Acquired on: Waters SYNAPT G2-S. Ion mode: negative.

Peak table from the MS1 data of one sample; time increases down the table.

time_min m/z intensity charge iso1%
5.84 441.1742 4.4e5 1 29
5.84 443.1862 4.3e5 - -
5.84 387.1277 3.6e5 - -
5.84 264.0902 3.3e5 - -
5.84 508.1013 1.9e5 - -
5.84 495.1281 1.7e5 - -
5.84 509.1053 1.7e5 - -
5.84 259.0330 7.2e4 - -
5.88 399.0409 4.7e5 - -
5.88 493.1381 4.7e5 - -
5.88 237.0811 3.9e5 - -
5.88 263.0583 3.2e5 - -
5.88 273.0026 2.0e5 - -
5.88 360.1318 1.9e5 - -
5.88 245.0530 1.4e5 - -
5.91 589.0079 5.1e5 - -
5.91 308.1156 5.0e5 - -
5.91 187.1199 5.0e5 - -
5.91 469.0841 4.7e5 - -
5.91 297.1164 3.8e5 - -
5.91 353.0684 2.3e5 - -
5.91 346.1347 2.1e5 - -
5.91 251.0612 1.9e5 - -
5.91 290.9937 1.8e5 - -
5.91 269.0118 1.6e5 - -
5.91 349.0875 1.5e5 - -
5.94 425.0759 1.5e5 - -
5.99 379.1668 4.1e5 - -
5.99 421.1809 2.9e5 - -
5.99 688.2472 2.2e5 - -
5.99 441.0577 2.1e5 - -
5.99 423.1653 1.0e5 - -
6.02 361.1540 5.3e5 - -
6.02 292.1201 4.2e5 - -
6.02 369.1198 2.8e5 - -
6.02 329.1381 2.5e5 - -
6.02 521.1780 2.0e5 - -
6.02 478.1632 1.5e5 - -
6.02 543.2437 1.3e5 - -
6.02 585.1298 1.0e5 - -
